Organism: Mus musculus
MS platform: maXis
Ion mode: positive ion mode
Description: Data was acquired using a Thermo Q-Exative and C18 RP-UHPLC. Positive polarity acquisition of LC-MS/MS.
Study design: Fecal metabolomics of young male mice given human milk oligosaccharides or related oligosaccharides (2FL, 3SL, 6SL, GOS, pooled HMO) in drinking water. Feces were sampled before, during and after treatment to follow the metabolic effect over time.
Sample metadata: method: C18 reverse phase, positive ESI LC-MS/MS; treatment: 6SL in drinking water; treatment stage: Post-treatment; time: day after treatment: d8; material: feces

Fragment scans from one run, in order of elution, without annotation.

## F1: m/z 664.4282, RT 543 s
mz                 relative abundance
664.4250           100.0
662.4050           4.6
661.3979           2.6
563.3694           2.7
381.2262           3.0
313.1866           2.8
157.1219           2.8
117.0889           5.7
115.0729           3.8
89.0585            3.5

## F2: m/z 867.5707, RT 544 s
mz                 relative abundance
867.5699           100.0
609.3749           1.5
505.3271           1.5
447.2870           1.9
389.2458           1.6
177.1122           1.5
175.1308           1.9
157.0989           2.9
117.0877           3.1
79.0618            1.8

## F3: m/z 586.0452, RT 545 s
mz                 relative abundance
586.0439           100.0
551.3340           5.1
537.3231           4.7
447.2951           4.3
389.2428           5.4
363.1992           3.7
301.1508           10.1
299.1326           5.7
118.0910           3.6
117.0899           3.7

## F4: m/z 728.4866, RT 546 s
mz                 relative abundance
728.4871           100.0
563.3665           1.1
505.3257           1.6
447.2834           2.0
389.2436           1.4
331.2032           1.0
255.1534           1.1
175.1294           1.2
117.0886           2.0
99.0779            0.9

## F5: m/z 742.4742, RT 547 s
mz                 relative abundance
742.4747           100.0
739.7850           2.2
523.3047           2.2
389.2476           3.4
186.1229           2.1
177.1099           2.8
144.0744           2.2
117.0902           2.7
89.0596            2.6
87.0437            2.2

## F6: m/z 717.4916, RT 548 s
mz                 relative abundance
679.4461           54.7
621.4070           54.3
563.3657           67.9
505.3283           100.0
447.2830           88.2
389.2450           82.6
331.2017           38.8
313.1921           50.8
175.1294           54.6
117.0884           56.9

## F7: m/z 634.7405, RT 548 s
mz                 relative abundance
634.7387           100.0
632.6425           5.0
632.3858           5.2
632.1424           5.0
632.0552           3.7
631.8900           4.6
447.2780           3.3
419.2547           2.9
393.2036           2.6
177.1095           3.0

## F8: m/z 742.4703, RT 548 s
mz                 relative abundance
742.4706           100.0
740.4417           3.0
739.4603           3.5
727.4475           3.1
687.7863           2.9
683.1093           3.2
404.2361           3.0
389.2426           2.9
144.0742           2.9
133.0821           3.4

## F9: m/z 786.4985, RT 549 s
mz                 relative abundance
786.4972           100.0
758.4955           2.1
742.7933           2.3
742.4604           3.1
727.4537           2.3
505.3185           2.0
389.2008           3.4
175.1289           3.2
117.0864           3.4
115.0711           1.9

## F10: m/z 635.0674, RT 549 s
mz                 relative abundance
635.0667           100.0
632.3848           2.4
632.1364           2.1
621.3940           1.9
505.3190           3.0
465.2512           2.2
447.2795           2.7
389.2389           3.3
175.1278           2.3
117.0869           3.3

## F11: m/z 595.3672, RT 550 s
mz                 relative abundance
595.3672           100.0
576.6987           4.0
563.3568           5.0
447.2780           4.5
405.2292           3.8
400.2379           5.1
389.2379           7.3
347.1617           6.9
289.1187           4.4
117.0891           5.8

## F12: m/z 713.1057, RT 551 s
mz                 relative abundance
713.1050           100.0
711.4084           1.9
653.4133           2.1
651.3989           1.8
621.3913           2.2
563.3591           2.6
477.2840           2.5
439.2566           2.0
175.1239           1.8
117.0852           2.9

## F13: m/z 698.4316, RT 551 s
mz                 relative abundance
698.4304           100.0
696.0788           1.9
695.7486           2.3
695.4169           1.8
639.0851           1.7
447.2664           2.0
363.1843           1.8
177.1060           1.9
133.0792           3.7
87.0399            2.2

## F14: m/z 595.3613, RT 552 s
mz                 relative abundance
595.3588           100.0
563.3629           9.9
505.3106           7.7
419.2388           6.9
395.2288           7.8
388.2213           7.2
255.1471           6.7
166.0858           8.6
133.0817           6.9
117.0837           9.5

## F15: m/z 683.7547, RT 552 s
mz                 relative abundance
683.7520           100.0
681.3901           3.0
681.0572           3.9
595.3361           2.0
468.2669           2.1
425.2366           2.2
405.2292           1.9
389.2324           2.3
388.2197           2.3
87.0405            2.6

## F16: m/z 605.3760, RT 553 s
mz                 relative abundance
605.3713           100.0
545.3386           3.3
447.2765           4.2
432.7480           3.3
421.2253           3.6
389.2336           4.9
377.1945           3.3
133.0784           3.8
117.0863           6.0
99.0750            3.2

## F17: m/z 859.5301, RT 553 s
mz                 relative abundance
859.5292           100.0
830.5154           2.8
823.4921           2.2
806.1629           2.3
805.8013           2.2
361.1686           2.8
177.1085           2.5
175.1260           3.1
117.0885           2.3
99.0750            3.5

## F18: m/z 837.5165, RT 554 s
mz                 relative abundance
837.5177           100.0
835.5317           2.0
835.1575           2.3
791.4841           2.1
791.1472           2.7
790.8178           3.1
665.3720           1.6
607.3318           1.8
157.0972           1.7
117.0867           3.3

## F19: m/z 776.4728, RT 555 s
mz                 relative abundance
776.4730           100.0
665.4133           4.7
563.3492           3.3
549.3274           2.6
505.3085           2.8
483.2884           2.7
447.2716           3.0
389.2331           4.1
133.0790           3.2
117.0856           4.5

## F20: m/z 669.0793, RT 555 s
mz                 relative abundance
669.0787           100.0
667.3778           1.9
666.7125           2.0
666.3845           2.8
521.3074           1.8
463.2695           1.9
447.2766           2.3
405.2265           1.9
175.1228           2.9
117.0848           2.0

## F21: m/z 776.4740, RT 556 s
mz                 relative abundance
776.4728           100.0
665.4175           5.2
448.2725           2.6
447.2670           4.0
421.2265           3.2
389.2345           2.9
331.1957           3.0
186.1160           2.6
117.0845           2.5
99.0755            4.2

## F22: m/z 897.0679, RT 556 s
mz                 relative abundance
897.0663           100.0
895.5531           9.5
854.5133           3.1
841.5113           2.5
827.0032           2.6
505.3085           2.5
447.2743           4.4
433.2225           2.5
175.1259           3.8
157.1154           3.6

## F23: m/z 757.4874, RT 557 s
mz                 relative abundance
757.4880           100.0
679.4311           1.0
621.3913           1.4
563.3517           1.6
505.3152           1.4
448.2733           0.8
447.2746           1.5
389.2346           1.6
175.1249           0.8
117.0858           1.2

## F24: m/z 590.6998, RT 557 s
mz                 relative abundance
590.6990           100.0
588.3496           2.4
588.1036           2.9
587.8553           3.6
565.3223           2.8
563.3544           2.5
447.2762           4.3
389.2315           6.3
255.1478           2.5
117.0880           2.6

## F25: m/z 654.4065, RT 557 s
mz                 relative abundance
654.4043           100.0
651.7108           3.3
651.3889           2.3
564.3494           2.5
491.2979           2.4
477.2804           2.1
405.2286           2.6
175.1257           3.1
157.1154           2.2
117.0850           3.7

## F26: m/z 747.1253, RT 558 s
mz                 relative abundance
747.1263           100.0
737.4695           5.6
679.4324           7.1
621.3928           7.8
563.3503           10.5
505.3129           12.7
447.2731           13.2
389.2346           12.0
331.1953           6.1
117.0863           8.0

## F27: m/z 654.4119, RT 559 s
mz                 relative abundance
654.4094           100.0
635.8923           1.6
621.3937           1.9
563.3559           2.1
447.2707           3.3
393.1991           1.7
389.2354           2.4
133.0807           3.8
117.0877           4.0
99.0761            1.8

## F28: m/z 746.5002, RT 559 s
mz                 relative abundance
737.4742           44.5
679.4363           40.2
621.3948           51.1
563.3570           63.6
505.3162           72.2
447.2762           83.1
389.2367           100.0
331.1971           36.5
175.1262           49.4
117.0872           45.2

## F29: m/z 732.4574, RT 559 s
mz                 relative abundance
732.4562           100.0
729.7730           1.7
728.4621           1.7
653.3813           1.7
623.3715           2.0
177.1054           2.0
175.1280           2.1
157.1181           1.8
133.0807           2.7
117.0873           2.8

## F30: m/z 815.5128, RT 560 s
mz                 relative abundance
815.5122           100.0
786.5104           3.1
761.4676           3.2
679.4241           2.1
505.3306           2.4
447.2751           2.2
389.2358           2.4
233.1661           2.1
175.1296           1.9
117.0527           2.6

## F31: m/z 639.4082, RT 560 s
mz                 relative abundance
639.4061           100.0
637.3860           2.8
637.1648           2.4
636.9169           2.6
635.8922           2.3
505.3194           3.3
447.2809           2.6
389.2479           3.0
371.2303           2.4
117.0884           4.0

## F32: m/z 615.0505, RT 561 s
mz                 relative abundance
615.0499           100.0
613.3771           5.8
521.2903           4.2
447.2842           10.2
405.2264           7.5
389.2409           7.2
197.1125           5.3
175.1307           4.9
117.0855           4.4
99.0767            5.2

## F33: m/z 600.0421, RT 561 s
mz                 relative abundance
600.0403           100.0
447.2793           3.8
431.2701           3.1
419.2157           2.6
389.2363           3.3
371.2402           3.0
361.1765           4.2
331.2031           5.3
157.1215           2.7
117.0886           5.4

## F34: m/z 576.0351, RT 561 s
mz                 relative abundance
576.0338           100.0
563.3598           6.1
460.2666           5.7
447.2822           14.9
433.2290           6.6
389.2426           10.6
375.1928           6.7
233.1690           5.4
175.1262           6.2
117.0879           6.8

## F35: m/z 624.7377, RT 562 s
mz                 relative abundance
624.7352           100.0
623.0215           16.3
622.7148           3.1
622.3832           4.0
622.0192           72.2
541.0001           3.7
539.9955           8.2
477.9808           4.6
389.2443           4.3
117.0882           3.8

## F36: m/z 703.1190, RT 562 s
mz                 relative abundance
703.1175           100.0
700.7643           2.7
700.4332           3.0
700.0978           3.3
654.7487           2.5
654.4228           2.2
654.0802           2.1
363.1907           1.8
115.0735           1.8
99.0782            2.2

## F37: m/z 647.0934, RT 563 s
mz                 relative abundance
644.7448           52.9
625.0681           100.0
624.7389           78.1
563.3551           54.1
505.8064           51.9
505.3180           61.1
476.2869           59.4
447.2791           79.4
389.2397           57.4
349.1806           68.2

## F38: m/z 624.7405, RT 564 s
mz                 relative abundance
624.7390           100.0
623.0265           11.7
622.0215           51.4
558.0082           2.5
540.0021           6.3
505.3277           2.6
447.2874           2.7
393.9648           2.4
389.2444           2.8
115.0744           2.4

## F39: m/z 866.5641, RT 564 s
mz                 relative abundance
866.5643           100.0
831.0550           4.0
830.5466           3.1
810.8502           4.8
810.5219           3.0
810.1866           3.6
786.5195           2.0
723.4347           1.9
505.3248           2.3
208.1173           2.2

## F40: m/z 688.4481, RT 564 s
mz                 relative abundance
688.4462           100.0
686.4259           1.9
686.0923           1.8
685.7623           2.9
685.4279           3.7
519.3247           1.9
391.2314           1.8
377.2106           2.0
133.0858           2.3
117.0904           2.5

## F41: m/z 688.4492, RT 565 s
mz                 relative abundance
688.4484           100.0
686.4151           2.2
685.7606           3.4
685.4226           1.7
447.2867           1.6
377.2068           1.8
175.1297           1.5
133.0846           2.6
117.0892           2.4
99.0790            1.6

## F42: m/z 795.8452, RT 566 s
mz                 relative abundance
795.8465           100.0
794.0235           12.7
793.5177           24.8
757.5082           5.8
563.3721           5.4
505.3273           4.5
447.2877           5.8
175.1330           4.5
117.0889           7.5
115.0723           4.6

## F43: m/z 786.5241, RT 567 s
mz                 relative abundance
786.5247           100.0
766.4896           1.5
766.1536           1.0
679.4487           1.1
621.4057           1.5
563.3637           1.6
505.3260           1.8
447.2833           1.8
389.2430           1.6
117.0878           1.3

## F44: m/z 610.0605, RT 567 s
mz                 relative abundance
610.0591           100.0
526.3229           1.6
507.3119           1.5
505.3276           2.1
447.2845           2.8
438.2751           1.5
389.2411           3.6
175.1288           2.3
133.0835           1.4
117.0886           1.5

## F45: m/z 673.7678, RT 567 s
mz                 relative abundance
673.7674           100.0
672.1653           3.7
671.9200           4.8
671.4086           1.9
671.0760           1.8
535.3356           2.1
507.3020           1.8
175.1311           2.1
133.0835           2.0
117.0874           2.6

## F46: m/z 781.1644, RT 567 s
mz                 relative abundance
781.1647           100.0
679.4487           4.0
621.4046           5.1
563.3638           4.9
505.3254           8.3
447.2857           8.1
389.2411           5.5
233.1698           4.0
175.1283           3.6
117.0883           4.0

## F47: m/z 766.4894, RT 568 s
mz                 relative abundance
766.4893           100.0
718.1273           2.0
717.7926           2.3
712.4509           2.6
305.1475           2.0
233.1705           1.9
175.1297           3.1
133.0841           4.6
117.0881           4.6
87.0414            2.7

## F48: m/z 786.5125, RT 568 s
mz                 relative abundance
786.5135           100.0
766.4777           1.1
766.1476           1.0
737.4741           1.0
679.4374           1.1
621.3955           1.4
505.3172           1.4
447.2785           1.7
389.2352           1.5
117.0862           1.0

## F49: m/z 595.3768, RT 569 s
mz                 relative abundance
595.3755           100.0
563.3529           1.6
505.3174           2.6
447.2775           4.2
446.2687           1.7
419.2467           1.6
389.2399           3.4
233.1698           1.7
175.1275           1.6
117.0866           2.2

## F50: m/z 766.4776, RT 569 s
mz                 relative abundance
766.4787           100.0
425.2446           1.9
233.1690           2.1
175.1284           3.3
157.1176           2.0
133.0819           2.3
117.0883           4.4
115.0705           2.0
108.0807           2.0
99.0765            2.2

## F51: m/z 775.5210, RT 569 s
mz                 relative abundance
737.4785           29.0
679.4362           40.3
621.3964           54.7
563.3549           48.3
505.3177           58.6
447.2781           100.0
389.2388           64.9
331.1985           28.4
175.1272           33.1
117.0867           53.9

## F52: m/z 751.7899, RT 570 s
mz                 relative abundance
751.7898           100.0
703.4246           1.2
703.0880           2.2
698.4112           1.2
692.4388           2.4
449.2470           1.2
447.2585           1.8
432.2517           1.3
177.1014           2.5
133.0786           1.7

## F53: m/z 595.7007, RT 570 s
mz                 relative abundance
595.7004           100.0
563.3469           3.3
505.3053           2.7
447.2673           4.5
433.2166           1.9
389.2329           3.7
380.2287           2.0
347.1840           2.4
255.1463           2.3
117.0858           1.9

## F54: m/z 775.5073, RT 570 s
mz                 relative abundance
737.4646           51.0
679.4235           42.4
621.3872           38.0
563.3482           44.9
505.3063           53.7
447.2700           100.0
389.2306           71.0
331.1916           30.8
175.1232           39.2
117.0842           58.9

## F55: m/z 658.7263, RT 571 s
mz                 relative abundance
658.7258           100.0
581.3112           1.3
564.3481           1.3
505.2992           1.9
447.2639           2.7
389.2266           2.2
305.1377           1.3
175.1217           1.8
133.0769           1.9
117.0828           2.4

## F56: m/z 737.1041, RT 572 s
mz                 relative abundance
737.1044           100.0
688.7366           2.2
688.4054           1.9
410.2348           1.3
367.1909           1.3
177.1010           1.4
144.0680           1.7
133.0763           1.7
117.0823           1.6
99.0743            1.6

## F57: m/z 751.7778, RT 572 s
mz                 relative abundance
751.7778           100.0
707.4158           2.0
505.2810           1.7
447.2673           1.7
425.2339           1.6
403.2273           1.5
393.1817           1.7
166.0796           1.5
133.0769           2.1
115.0686           1.7

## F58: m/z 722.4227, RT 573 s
mz                 relative abundance
722.4228           100.0
720.4011           1.8
719.7363           1.5
719.3993           1.4
674.0599           1.6
673.3948           2.4
483.2648           1.6
432.2361           1.5
177.0991           1.4
115.0658           1.3

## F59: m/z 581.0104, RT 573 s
mz                 relative abundance
581.0105           100.0
579.3074           4.9
563.3438           4.0
554.3000           3.3
505.2943           2.8
447.2593           3.4
438.2459           2.7
389.2225           4.8
371.2072           3.1
101.0503           2.6

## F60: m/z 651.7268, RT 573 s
mz                 relative abundance
649.3702           64.2
629.3661           50.0
447.2590           80.6
425.2250           54.7
389.2203           61.6
367.1921           51.3
363.1724           54.0
305.1351           61.7
133.0761           59.0
117.0824           100.0

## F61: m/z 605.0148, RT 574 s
mz                 relative abundance
605.0150           100.0
580.6705           5.5
507.2774           4.2
505.2954           4.5
447.2570           5.7
433.2049           3.8
431.2349           4.0
375.1718           3.5
175.1217           3.9
117.0824           4.9

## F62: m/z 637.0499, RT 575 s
mz                 relative abundance
634.3610           59.1
519.2908           62.8
490.2692           68.3
461.2512           81.7
447.2565           88.6
432.2380           67.0
403.2155           83.9
389.2192           100.0
133.0749           60.1
117.0808           90.6

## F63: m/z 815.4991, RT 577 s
mz                 relative abundance
815.4997           100.0
737.4447           1.8
679.4138           1.2
621.3740           1.5
563.3361           1.8
505.2972           1.9
447.2579           2.7
389.2242           1.7
175.1195           1.1
117.0823           1.1

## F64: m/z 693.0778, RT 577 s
mz                 relative abundance
693.0766           100.0
690.4214           1.6
690.0521           1.3
644.3887           1.3
449.2366           1.3
439.2491           1.3
432.2404           1.4
377.1865           1.8
157.1093           1.8
133.0756           1.8

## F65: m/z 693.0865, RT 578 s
mz                 relative abundance
693.0862           100.0
690.4379           1.1
644.7292           1.2
644.0529           1.2
389.2262           1.1
361.1956           1.3
177.1027           1.2
133.0780           1.4
117.0858           1.3
115.0689           1.4

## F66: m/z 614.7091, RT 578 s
mz                 relative abundance
614.7065           100.0
505.3083           1.4
475.2747           1.5
463.2624           1.3
447.2648           2.8
417.2405           1.7
389.2272           2.4
371.2198           1.4
175.1228           1.9
117.0833           2.4

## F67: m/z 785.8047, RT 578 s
mz                 relative abundance
785.8034           100.0
783.4525           2.0
737.1094           1.9
731.4213           2.3
726.1054           2.4
549.3058           1.9
462.2534           1.9
175.1201           1.8
166.0804           2.2
133.0783           2.4

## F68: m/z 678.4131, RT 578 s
mz                 relative abundance
678.4119           100.0
676.1443           2.8
675.9037           3.9
675.7181           3.0
675.6459           5.4
675.3928           4.7
410.2326           1.9
405.2209           1.9
133.0787           2.5
117.0834           2.1

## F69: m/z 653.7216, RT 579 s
mz                 relative abundance
653.7214           100.0
634.3883           4.3
634.0568           4.2
629.7117           5.9
629.3818           5.5
505.3024           5.0
447.2656           5.7
417.2368           4.2
367.1933           4.3
331.1896           3.6

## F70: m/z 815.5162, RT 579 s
mz                 relative abundance
815.5174           100.0
795.5016           1.0
771.4641           1.0
737.4657           1.0
679.4221           1.2
563.3478           1.4
505.3069           1.2
447.2694           1.6
389.2303           1.4
117.0844           1.1

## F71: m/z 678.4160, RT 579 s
mz                 relative abundance
678.4155           100.0
676.4044           1.9
675.8931           1.6
675.6506           2.5
630.0546           1.9
453.2601           1.6
388.2220           1.5
352.1999           1.5
133.0805           1.5
89.0550            1.4

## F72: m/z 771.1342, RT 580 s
mz                 relative abundance
771.1354           100.0
722.7728           1.8
722.4352           2.0
418.2281           1.7
391.2092           1.8
347.1814           1.6
177.1014           1.7
133.0802           2.2
117.0832           1.6
87.0397            1.7

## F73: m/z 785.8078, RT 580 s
mz                 relative abundance
785.8087           100.0
783.7939           2.2
742.1163           2.9
741.7857           3.7
741.4456           3.2
731.7658           2.3
535.3004           2.3
177.1031           2.2
157.1136           2.8
144.0715           3.5

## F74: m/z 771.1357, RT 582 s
mz                 relative abundance
771.1360           100.0
768.7261           1.7
737.4410           1.6
727.4388           2.6
727.1024           2.6
717.0904           1.6
678.0660           1.6
505.2929           1.6
133.0783           2.4
117.0836           1.7

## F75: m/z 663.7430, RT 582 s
mz                 relative abundance
663.7416           100.0
651.3873           1.4
621.3849           1.6
595.3297           1.7
447.2671           2.3
389.2286           1.8
175.1245           1.5
133.0789           1.7
117.0837           1.3
108.0790           1.4

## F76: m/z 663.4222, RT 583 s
mz                 relative abundance
663.4217           100.0
660.7601           1.4
563.3556           1.1
505.3179           1.5
447.2782           2.0
389.2363           1.6
388.2304           1.2
319.1637           1.2
117.0877           1.7
115.0713           1.3

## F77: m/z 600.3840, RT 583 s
mz                 relative abundance
600.3845           100.0
593.3697           1.8
563.3619           1.4
511.3159           1.6
447.2777           2.3
438.2700           1.6
419.2477           1.9
389.2390           2.2
357.2142           1.3
175.1291           1.2

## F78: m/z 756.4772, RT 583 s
mz                 relative abundance
756.4778           100.0
753.4614           1.1
712.4349           1.1
712.1849           1.1
707.7766           1.3
593.3809           1.4
506.3033           1.1
505.3188           1.1
144.0714           1.5
115.0736           1.3

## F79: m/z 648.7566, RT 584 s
mz                 relative abundance
648.7549           100.0
563.3665           1.5
491.3153           1.1
447.2855           2.6
419.2578           1.2
389.2450           1.7
377.2055           1.2
361.2087           1.2
117.0889           1.1
108.0845           1.6

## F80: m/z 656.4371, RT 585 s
mz                 relative abundance
490.3014           90.5
461.2800           87.8
447.2850           88.0
432.2612           77.1
403.2424           79.1
389.2436           70.7
377.2087           71.2
374.2204           61.8
175.1309           72.1
117.0886           100.0

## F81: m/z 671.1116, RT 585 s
mz                 relative abundance
649.4176           68.4
649.0852           91.3
648.7525           100.0
512.3187           51.3
483.2925           49.1
454.2758           59.9
447.2849           61.6
425.2567           51.9
389.2433           63.4
117.0877           65.8

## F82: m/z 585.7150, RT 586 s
mz                 relative abundance
585.7131           100.0
584.1169           3.3
518.3283           1.7
505.3240           3.6
438.2722           1.9
437.2668           2.0
433.2623           2.5
402.2490           2.5
389.2394           4.2
108.0836           2.2

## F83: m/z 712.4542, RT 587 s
mz                 relative abundance
712.4537           100.0
709.4373           1.3
663.4244           1.2
463.2711           1.2
461.2782           1.2
177.1096           1.1
175.1270           1.5
133.0821           1.2
117.0877           1.2
99.0773            1.4

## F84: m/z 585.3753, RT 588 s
mz                 relative abundance
585.3753           100.0
563.3589           2.6
549.3424           2.1
505.3142           2.0
491.2957           2.1
447.2826           3.2
409.2607           2.5
380.2342           1.8
375.2244           1.8
117.0879           3.2

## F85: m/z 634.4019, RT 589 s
mz                 relative abundance
634.4017           100.0
631.6340           1.8
631.3785           1.4
621.3936           1.3
563.3577           1.4
505.3160           1.3
447.2744           2.4
417.2469           1.5
389.2346           2.4
117.0865           1.6

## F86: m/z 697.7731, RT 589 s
mz                 relative abundance
697.7724           100.0
695.4286           2.1
651.4049           1.5
649.4070           1.3
649.0767           1.2
512.3003           1.1
463.2682           1.2
389.2368           1.4
133.0807           1.2
117.0871           2.2

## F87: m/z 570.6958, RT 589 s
mz                 relative abundance
570.6953           100.0
563.3597           2.4
561.3412           1.9
505.3175           3.6
447.2792           3.5
409.2495           1.7
389.2360           3.1
351.2101           2.0
331.1958           2.2
117.0868           2.7

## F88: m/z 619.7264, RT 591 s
mz                 relative abundance
619.7248           100.0
563.3533           2.0
557.9937           1.8
539.9846           4.4
505.3158           2.6
447.2747           3.1
405.2321           1.7
393.9559           1.6
389.2375           2.7
117.0861           2.8

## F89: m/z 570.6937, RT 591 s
mz                 relative abundance
570.6932           100.0
564.3582           1.3
563.3502           3.4
505.3114           1.3
447.2721           1.3
389.2361           2.6
351.2062           1.4
331.1938           1.2
313.1879           1.6
117.0840           1.5

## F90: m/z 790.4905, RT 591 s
mz                 relative abundance
790.4915           100.0
746.1268           4.2
742.1198           2.1
741.8043           2.3
726.7886           2.2
712.1108           2.0
505.8085           2.0
484.2698           2.0
483.2794           2.0
411.2291           2.1

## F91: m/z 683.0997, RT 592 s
mz                 relative abundance
683.0985           100.0
505.3120           1.2
447.2728           1.4
424.2563           1.3
419.2478           1.1
405.2310           1.5
389.2354           1.3
371.2262           1.1
175.1247           1.5
117.0852           1.5

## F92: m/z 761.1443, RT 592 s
mz                 relative abundance
761.1440           100.0
713.4448           2.0
712.7775           4.2
712.4454           4.9
712.1127           2.4
697.7764           1.6
681.4138           1.7
493.2784           1.7
405.2359           2.2
117.0853           1.7

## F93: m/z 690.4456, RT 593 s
mz                 relative abundance
679.4326           65.5
512.3058           77.3
483.2862           60.5
454.2676           68.8
447.2768           89.9
425.2436           100.0
389.2350           64.2
367.2048           58.2
363.1856           59.8
117.0859           98.2

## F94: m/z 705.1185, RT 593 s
mz                 relative abundance
683.4284           71.3
683.0981           99.4
682.7601           100.0
563.3467           53.0
505.3026           57.5
476.2751           75.5
447.2669           62.8
418.2372           47.5
389.2294           52.7
349.1693           63.7

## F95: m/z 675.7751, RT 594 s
mz                 relative abundance
505.3153           65.7
490.2932           82.7
461.2755           76.3
447.2750           64.9
435.2432           78.1
432.2562           80.9
403.2342           63.5
389.2374           76.2
377.2068           70.5
117.0873           100.0

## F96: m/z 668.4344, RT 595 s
mz                 relative abundance
668.4340           100.0
621.4013           1.0
505.3243           0.9
447.2845           1.9
391.2198           1.0
389.2410           1.6
333.1801           1.0
157.1192           1.0
117.0873           1.2
108.0834           1.0

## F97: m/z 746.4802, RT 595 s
mz                 relative abundance
746.4813           100.0
698.1168           3.4
697.7800           1.9
697.4480           2.3
563.3539           1.6
417.2408           1.7
395.2409           1.3
377.2107           1.5
117.0877           1.5
115.0731           1.5

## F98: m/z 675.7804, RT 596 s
mz                 relative abundance
519.3188           59.2
461.2798           60.0
447.2803           89.4
432.2581           63.6
409.2563           59.9
403.2405           61.1
389.2406           100.0
374.2181           64.0
331.2008           61.2
117.0890           90.1

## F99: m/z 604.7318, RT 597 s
mz                 relative abundance
604.7319           100.0
563.3660           1.7
505.3307           2.3
491.3131           1.4
489.3158           1.2
460.2890           1.2
447.2866           1.5
431.2752           1.2
389.2458           1.7
375.2328           1.3

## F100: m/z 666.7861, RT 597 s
mz                 relative abundance
664.0961           56.2
663.7645           76.4
663.4315           74.6
621.4099           63.0
563.3687           70.8
505.3301           80.6
447.2840           100.0
439.2695           71.6
389.2436           65.8
380.2390           57.9
